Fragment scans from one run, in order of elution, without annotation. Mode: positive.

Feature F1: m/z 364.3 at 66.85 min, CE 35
strong (>30%): 346.0 347.1
medium (5-30%): 109.0 112.9 120.8 133.1 147.1 157.1 169.0 173.2 203.2 207.1 245.3 247.1 258.2 280.3 294.3 308.6 323.9 326.3 328.0 347.8

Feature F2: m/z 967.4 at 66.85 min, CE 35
strong (>30%): 905.0 919.6 953.6 964.6 967.6
medium (5-30%): 756.7 820.8

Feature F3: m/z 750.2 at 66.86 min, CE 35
strong (>30%): 241.6 662.9 732.7
medium (5-30%): 467.3 706.6

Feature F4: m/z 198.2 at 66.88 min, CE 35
strong (>30%): 68.9 79.1 81.0 83.0 95.2 96.9 98.8 106.9 110.8 121.1 124.9 128.1 142.5 156.7 163.3 180.1
medium (5-30%): 71.9 85.7 100.1 135.1 138.3 139.1

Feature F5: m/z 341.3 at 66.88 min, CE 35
strong (>30%): 323.3
weak (<5%): 121.1 135.1 151.1 159.1 177.3 191.4 197.2 203.0 209.1 217.1 223.3 231.0 247.1 253.3 257.2 259.1 275.2 282.9 295.2 299.1 325.1

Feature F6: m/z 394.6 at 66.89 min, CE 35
strong (>30%): 376.3 377.4
medium (5-30%): 223.0 238.2 301.3 324.4 334.2 341.3 349.1 359.2 362.3 366.3
weak (<5%): 116.7 215.3 287.1 288.1 293.3 295.3 319.9 342.9 344.6 352.7

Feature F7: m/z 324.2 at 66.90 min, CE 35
strong (>30%): 268.2
weak (<5%): 212.1

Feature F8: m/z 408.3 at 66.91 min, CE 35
strong (>30%): 119.3 255.6 337.1 359.0 364.7 372.2 373.1 377.2 390.4
medium (5-30%): 187.7 204.8 206.2 218.9 225.2 240.4 257.3 260.2 267.0 273.7 323.2 391.4

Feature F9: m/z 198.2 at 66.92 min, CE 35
strong (>30%): 69.0 71.0 72.0 83.0 84.7 92.9 94.9 97.0 99.7 107.0 111.0 120.9 124.8 128.2 142.3 155.9 179.6
medium (5-30%): 67.0 80.9 108.9 110.4 198.0

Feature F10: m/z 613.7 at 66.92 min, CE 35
strong (>30%): 265.3 339.9 455.3 462.6 542.3 572.2 577.4 578.2 583.5 595.0 599.8
medium (5-30%): 437.3 538.9 547.4 569.0 595.7 596.6

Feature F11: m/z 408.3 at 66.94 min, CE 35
strong (>30%): 217.2 284.7 341.5 355.5 367.2 373.3 377.4 390.2 391.0
medium (5-30%): 169.1 225.1 319.4 346.3 372.0

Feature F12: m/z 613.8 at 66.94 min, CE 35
strong (>30%): 315.0 555.2 577.4 578.3 585.5 595.6 596.5 612.0
medium (5-30%): 235.5 262.9 339.4 367.3 424.3 425.6 448.8 478.1 481.0 508.3 539.1 551.2 573.0 613.7

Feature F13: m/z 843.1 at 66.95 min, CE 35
strong (>30%): 369.5 595.1 606.8 611.7 671.7 723.0 778.1 843.1
medium (5-30%): 389.6 676.7 785.1

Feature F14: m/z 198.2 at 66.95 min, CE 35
strong (>30%): 81.0 82.9 92.7 94.9 97.0 100.0 107.0 110.2 114.0 121.1
medium (5-30%): 68.9 71.0 79.0 84.7 111.0 128.2 135.1 142.2 156.2 157.0 180.2 181.2

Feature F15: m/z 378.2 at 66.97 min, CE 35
strong (>30%): 343.0 359.6 360.4 361.0
medium (5-30%): 122.9 137.2 145.2 171.2 182.9 189.1 193.1 211.1 216.2 219.1 226.0 233.4 291.2 318.1 329.4 334.4 346.8 350.2

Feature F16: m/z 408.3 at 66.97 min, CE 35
strong (>30%): 373.1 377.3 390.4 391.4 399.2
medium (5-30%): 125.2 155.2 189.3 228.2 271.2 281.1 309.1 311.3 358.8 370.3 379.4
weak (<5%): 251.1 299.1 365.3 367.0

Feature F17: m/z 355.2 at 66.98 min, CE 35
strong (>30%): 313.8 337.3
medium (5-30%): 249.5 319.4 338.4
weak (<5%): 139.1 192.1 195.0 200.2 201.1 267.4 271.4 282.8 311.3

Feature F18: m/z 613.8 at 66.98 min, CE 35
strong (>30%): 295.2 404.3 411.0 455.5 473.4 533.3 551.4 553.2 556.6 567.2 568.9 577.2 596.3
medium (5-30%): 206.7 263.2 283.2 323.2 393.1 402.2 512.5 526.5 539.5

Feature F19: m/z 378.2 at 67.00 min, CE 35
strong (>30%): 123.0 131.0 139.0 216.4 311.2 342.0 342.9 359.7 360.7 361.5 368.8
medium (5-30%): 111.1 141.1 157.0 158.8 166.8 192.3 221.2 289.1 291.4 307.5 337.2

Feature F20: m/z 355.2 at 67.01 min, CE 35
strong (>30%): 337.2
medium (5-30%): 314.0 319.3 327.3
weak (<5%): 106.9 185.0 199.4 225.0 261.3 265.9 277.2 293.7 311.0 313.4 320.5 325.7 331.6 345.8

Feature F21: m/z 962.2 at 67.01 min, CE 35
strong (>30%): 939.1 944.3
medium (5-30%): 258.3 918.1 926.1 945.0

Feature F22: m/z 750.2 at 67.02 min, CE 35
strong (>30%): 385.1 489.2 501.5 519.3 527.8 552.6 615.1 694.6 704.0 713.9 725.8
medium (5-30%): 365.0 380.9 601.2 612.2 637.7 731.9

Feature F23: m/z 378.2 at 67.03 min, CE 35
strong (>30%): 288.7 291.3 342.9 360.3 361.1 368.9
medium (5-30%): 135.4 137.0 139.2 141.0 144.6 211.2 213.4 217.4 221.1 239.1 273.2 289.4 290.3 301.1 312.3 329.3

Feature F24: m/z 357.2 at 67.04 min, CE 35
strong (>30%): 339.3
medium (5-30%): 321.3
weak (<5%): 122.9 133.1 217.0 245.4 263.3 283.3 297.0 316.1 319.5 357.0

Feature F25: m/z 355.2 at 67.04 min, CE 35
strong (>30%): 313.8 337.3
medium (5-30%): 309.3 319.1
weak (<5%): 146.9 221.2 241.2 243.3 249.0 251.1 253.1 257.0 261.2 266.8 293.2 295.1 297.3 306.1 327.4 331.7 338.4 354.9

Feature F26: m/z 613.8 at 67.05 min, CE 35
strong (>30%): 265.4 307.1 309.3 433.3 456.9 541.4 567.0 593.5 595.2 596.3 597.8
medium (5-30%): 204.1 266.4 386.9 400.9 475.2 487.0 555.0 585.0 591.7 597.1 614.0

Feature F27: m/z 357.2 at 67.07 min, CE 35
strong (>30%): 339.2
medium (5-30%): 321.3
weak (<5%): 255.1 263.3 269.1 297.2 303.1 315.9 348.7

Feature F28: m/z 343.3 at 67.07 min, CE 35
strong (>30%): 325.2
medium (5-30%): 240.3 326.2
weak (<5%): 125.2 150.5 197.2 269.0 283.3 294.1 297.2 302.1 307.4 315.2 343.2

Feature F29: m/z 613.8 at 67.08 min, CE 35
strong (>30%): 595.9
medium (5-30%): 329.1 338.6 345.0 358.5 455.2 502.8 516.7 517.9 568.2 569.2

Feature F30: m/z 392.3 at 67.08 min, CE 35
strong (>30%): 148.9 149.9 167.9 173.0 240.5 260.9 279.0 279.9 283.1 320.0 343.2 357.0 360.8 374.2 375.1
medium (5-30%): 125.2 159.0 166.9 224.9 263.2 288.4 291.0

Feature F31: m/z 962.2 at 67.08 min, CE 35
strong (>30%): 656.5 690.5 944.1 944.9
medium (5-30%): 655.7

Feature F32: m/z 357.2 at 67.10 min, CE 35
strong (>30%): 339.2
medium (5-30%): 321.3
weak (<5%): 245.2 293.2 297.3 316.1 348.4

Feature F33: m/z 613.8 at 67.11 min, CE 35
strong (>30%): 533.3 567.5 595.6 596.3
medium (5-30%): 187.4 225.2 337.0 351.4 415.4 425.2 439.4 445.3 466.4 505.8 519.2 538.3 546.2 550.1 553.4 558.1 577.1 600.1

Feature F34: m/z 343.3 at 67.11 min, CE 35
strong (>30%): 325.3
medium (5-30%): 240.2
weak (<5%): 147.3 205.3 243.0 299.3

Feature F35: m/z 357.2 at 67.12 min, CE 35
strong (>30%): 323.3 341.3
medium (5-30%): 251.1
weak (<5%): 105.1 112.9 120.8 177.2 187.3 238.0 245.3 247.2 253.2 257.1 266.2 267.3 269.2 295.2 312.8 315.2 325.3 342.0 349.7

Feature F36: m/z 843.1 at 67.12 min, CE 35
strong (>30%): 566.2 596.5 797.3
medium (5-30%): 843.4

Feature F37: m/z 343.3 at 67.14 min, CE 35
strong (>30%): 325.3
medium (5-30%): 240.3 326.1
weak (<5%): 128.9 144.8 153.1 202.8 208.1 255.3 297.4 301.4 307.2 326.7

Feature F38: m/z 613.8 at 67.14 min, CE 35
strong (>30%): 295.0 326.3 341.6 363.8 466.4 473.3 515.2 531.1 541.3 573.0 595.2 596.8
medium (5-30%): 577.5

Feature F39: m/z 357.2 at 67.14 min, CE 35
strong (>30%): 341.2
medium (5-30%): 247.4 323.3 342.1
weak (<5%): 162.0 167.9 187.2 251.3 265.2 291.0 310.1 315.1 326.8 328.2

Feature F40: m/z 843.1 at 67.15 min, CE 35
strong (>30%): 791.8 807.5
medium (5-30%): 341.4 386.2 495.2 624.6 750.4

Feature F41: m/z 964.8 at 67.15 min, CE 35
strong (>30%): 809.0

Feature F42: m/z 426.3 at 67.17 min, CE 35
strong (>30%): 192.1 212.9 282.3 297.8 391.2 407.4 408.2 409.1
medium (5-30%): 147.3 151.3 168.3 173.1 189.2 197.4 281.5 299.8 313.2 325.3 362.3 368.9 376.9 390.4

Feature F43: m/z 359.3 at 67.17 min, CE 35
strong (>30%): 341.3
medium (5-30%): 251.3 255.0 265.2 273.3 323.4 342.3
weak (<5%): 141.1 169.1 201.0 230.6 235.3 268.7 284.1 291.5 292.3 299.4 310.2 313.3 314.1 327.5 328.3

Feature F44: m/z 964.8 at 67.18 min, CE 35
strong (>30%): 300.1 875.6

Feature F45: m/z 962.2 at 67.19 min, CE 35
strong (>30%): 902.6 916.1 926.5 935.5 952.7

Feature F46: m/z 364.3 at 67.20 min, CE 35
strong (>30%): 177.1 303.2 314.9 328.9 346.4
medium (5-30%): 121.1 141.0 142.8 149.0 159.0 201.2 219.2 224.8 231.5 252.2 267.4 295.1 297.1 318.4 320.8 322.9 347.3

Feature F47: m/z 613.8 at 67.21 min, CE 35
strong (>30%): 278.8 399.0 413.2 429.4 440.8 514.2 565.6 595.2
medium (5-30%): 258.4 309.4 402.2 473.8 546.8 555.5

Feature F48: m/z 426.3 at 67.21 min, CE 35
strong (>30%): 407.4 408.2 409.6
medium (5-30%): 217.0 242.8 286.2 297.0 314.3 336.2 351.1 354.1 377.1 379.2 380.2 382.3 391.3 395.3 404.7 408.9
weak (<5%): 341.2 363.0 368.5

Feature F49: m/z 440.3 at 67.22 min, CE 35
strong (>30%): 207.5 235.3 404.2 421.8 422.4 423.3 431.2
medium (5-30%): 149.0 162.8 202.6 261.2 285.0 289.0 302.4 347.4 353.2 386.5 409.4

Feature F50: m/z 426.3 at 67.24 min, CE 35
strong (>30%): 211.3 212.0 395.5 408.4
medium (5-30%): 133.1 136.9 149.1 183.0 185.2 186.9 195.0 277.3 292.3 299.4 339.3 340.5 343.1 344.5 354.3 373.2 409.3 417.7

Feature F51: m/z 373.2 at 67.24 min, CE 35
strong (>30%): 355.2
medium (5-30%): 153.2 215.1 279.4 281.3 327.4 337.1 354.6
weak (<5%): 123.1 185.3 193.2 195.2 197.1 211.0 231.0 269.3 286.0 316.0 323.1 329.4 332.1 342.0

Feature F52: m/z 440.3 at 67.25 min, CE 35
strong (>30%): 422.5
medium (5-30%): 189.2 214.1 221.3 223.2 252.4 257.0 265.6 293.2 304.2 333.7 337.5 354.1 391.3 399.1 404.2 423.4
weak (<5%): 237.4 353.1 355.6 404.9

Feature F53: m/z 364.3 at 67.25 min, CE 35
strong (>30%): 277.3 346.2
medium (5-30%): 107.2 112.8 120.6 123.2 149.0 177.4 209.1 211.0 213.4 228.1 237.0 251.1 270.7 279.3 296.4 314.9 328.4 329.1 336.1 347.2

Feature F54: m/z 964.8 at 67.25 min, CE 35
strong (>30%): 653.6 844.1 910.4 917.9 946.8
medium (5-30%): 945.7

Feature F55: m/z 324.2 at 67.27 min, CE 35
strong (>30%): 268.2
weak (<5%): 212.1 306.2

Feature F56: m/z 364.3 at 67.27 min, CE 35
strong (>30%): 333.0 346.2 347.1
medium (5-30%): 107.1 112.9 114.8 157.1 163.3 165.0 224.1 251.2 275.3 277.3 279.2 283.7 297.2 302.6 304.2 315.3 318.3 323.5 329.2

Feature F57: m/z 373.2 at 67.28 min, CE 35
strong (>30%): 355.0
medium (5-30%): 265.3 279.3 281.1 298.1 310.2 324.9 327.2 329.3 337.4
weak (<5%): 114.9 159.2 207.0 241.1 242.9 249.3 263.4 271.9 295.1 311.3 330.5 339.3

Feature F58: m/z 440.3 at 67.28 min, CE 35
strong (>30%): 422.1
medium (5-30%): 135.0 141.0 144.9 148.9 150.9 181.9 197.3 235.3 241.1 242.7 295.2 298.1 302.7 325.6 344.4 367.0 379.9 394.2 404.8 422.8 423.5

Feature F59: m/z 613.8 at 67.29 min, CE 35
strong (>30%): 253.1 595.3
medium (5-30%): 221.5 245.2 305.0 367.7 397.3 415.4 455.3 463.5 464.3 465.3 488.2 497.6 514.9 550.3 568.4 590.4 598.0
weak (<5%): 355.7 521.6 525.6

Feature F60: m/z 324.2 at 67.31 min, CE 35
strong (>30%): 268.1
weak (<5%): 211.8 212.4 239.7

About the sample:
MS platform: LTQ-FT (Thermo Fisher Scientific)
Sample: blank injection
Dataset: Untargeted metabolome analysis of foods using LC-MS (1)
